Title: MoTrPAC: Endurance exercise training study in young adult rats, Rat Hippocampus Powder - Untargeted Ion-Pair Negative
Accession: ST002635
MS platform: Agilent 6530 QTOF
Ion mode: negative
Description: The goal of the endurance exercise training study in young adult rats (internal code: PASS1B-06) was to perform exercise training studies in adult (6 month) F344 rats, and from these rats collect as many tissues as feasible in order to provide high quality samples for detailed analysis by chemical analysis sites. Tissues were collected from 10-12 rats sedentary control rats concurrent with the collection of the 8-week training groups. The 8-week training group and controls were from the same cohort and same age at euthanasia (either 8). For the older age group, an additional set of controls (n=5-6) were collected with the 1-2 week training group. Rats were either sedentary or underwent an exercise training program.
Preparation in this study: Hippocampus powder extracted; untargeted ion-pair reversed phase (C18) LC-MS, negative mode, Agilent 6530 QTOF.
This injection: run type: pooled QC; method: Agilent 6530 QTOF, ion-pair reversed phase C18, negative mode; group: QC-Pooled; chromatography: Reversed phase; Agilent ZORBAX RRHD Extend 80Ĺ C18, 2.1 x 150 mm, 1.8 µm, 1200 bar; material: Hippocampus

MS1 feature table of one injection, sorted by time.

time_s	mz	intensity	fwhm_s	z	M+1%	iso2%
511	61.698	2.7e3	7	-	-	-
511	885.624	2.5e3	8	-	-	-
511	1013.162	2.5e3	9	1	67	-
511	61.856	2.2e3	7	-	-	-
511	80.625	2.0e3	5	-	-	-
511	60.748	1.8e3	7	-	-	-
511	63.373	1.5e3	7	-	-	-
511	61.908	1.5e3	5	-	-	-
511	889.634	1.4e3	8	-	-	-
511	80.446	1.3e3	5	-	-	-
511	732.075	1.2e3	12	-	-	-
512	1054.199	4.4e3	7	-	-	-
512	61.064	3.8e3	7	-	-	-
512	59.909	3.5e3	5	-	-	-
512	78.960	3.3e3	10	-	-	-
512	60.118	3.0e3	6	-	-	-
512	59.803	2.9e3	6	-	-	-
512	79.268	2.5e3	5	-	-	-
512	124.247	2.5e3	5	-	-	-
512	61.222	2.3e3	6	-	-	-
512	60.065	2.3e3	5	-	-	-
512	89.745	2.3e3	5	-	-	-
512	443.987	2.0e3	9	-	-	-
512	79.210	1.9e3	5	-	-	-
512	59.854	1.9e3	6	-	-	-
512	89.652	1.9e3	6	-	-	-
512	80.507	1.8e3	6	-	-	-
512	89.837	1.8e3	5	-	-	-
512	102.175	1.6e3	5	-	-	-
512	90.814	1.5e3	5	-	-	-
512	61.963	1.5e3	4	-	-	-
512	79.387	1.5e3	5	-	-	-
512	60.957	1.2e3	5	-	-	-
513	60.010	2.8e3	6	-	-	-
513	61.010	2.3e3	6	-	-	-
513	730.120	2.0e3	11	-	-	-
513	96.970	2.0e3	9	-	-	-
513	100.678	2.0e3	4	-	-	-
513	61.777	1.9e3	6	-	-	-
513	61.539	1.7e3	6	-	-	-
513	102.108	1.7e3	4	-	-	-
513	63.295	1.6e3	6	-	-	-
513	127.433	1.4e3	5	-	-	-
513	81.932	1.4e3	6	-	-	-
513	905.123	1.3e3	10	-	-	-
514	587.148	6.0e3	8	1	36	-
514	1160.140	4.2e3	11	1	48	-
514	731.082	3.6e3	14	-	-	-
514	1059.158	3.3e3	9	2	72	-
514	211.002	2.1e3	10	-	-	-
514	62.335	1.7e3	6	-	-	-
514	62.282	1.6e3	5	-	-	-
514	956.194	1.4e3	7	-	-	-
514	1087.153	1.4e3	12	-	-	-
514	1140.106	1.3e3	8	-	-	-
515	1073.155	6.0e3	6	2	79	-
515	368.038	4.0e3	16	1	22	-
515	576.075	3.7e3	10	-	-	-
515	1070.153	3.6e3	10	2	96	-
515	888.633	3.5e3	11	-	-	-
515	1081.141	3.4e3	6	2	73	-
515	899.623	3.4e3	5	2	71	-
515	461.997	2.9e3	8	-	-	-
515	896.617	2.8e3	9	2	62	-
515	581.116	2.4e3	5	-	-	-
515	1098.101	2.3e3	11	-	-	-
515	349.064	1.7e3	10	-	-	-
515	430.064	1.7e3	11	-	-	-
515	590.092	1.6e3	8	-	-	-
515	66.869	1.4e3	8	-	-	-
516	450.041	5.5e3	11	1	23	-
516	813.074	4.5e3	16	1	40	-
516	504.045	4.4e3	14	-	-	-
516	794.060	3.3e3	14	1	46	-
516	1182.122	2.8e3	7	1	50	-
516	797.103	2.3e3	12	-	-	-
516	586.049	2.1e3	10	-	-	-
516	466.013	1.9e3	14	-	-	-
516	822.061	1.7e3	11	-	-	-
516	1118.082	1.7e3	8	-	-	-
516	580.046	1.6e3	6	-	-	-
516	942.112	1.5e3	11	-	-	-
516	809.063	1.3e3	13	-	-	-
516	927.108	1.2e3	12	-	-	-
517	1169.121	5.2e3	8	1	45	-
517	513.037	5.0e3	10	-	-	-
517	606.086	4.4e3	16	1	33	-
517	1100.119	4.4e3	9	1	45	-
517	526.028	4.2e3	14	1	29	-
517	819.086	2.5e3	8	-	-	-
517	1163.105	2.4e3	7	1	60	-
517	835.058	2.2e3	11	-	-	-
517	816.046	2.1e3	9	-	-	-
517	529.005	1.9e3	17	-	-	-
517	608.029	1.9e3	12	-	-	-
517	627.112	1.8e3	4	-	-	-
517	685.138	1.5e3	5	-	-	-
517	509.993	1.5e3	9	-	-	-
517	1107.127	1.3e3	5	-	-	-
517	953.145	1.3e3	14	-	-	-
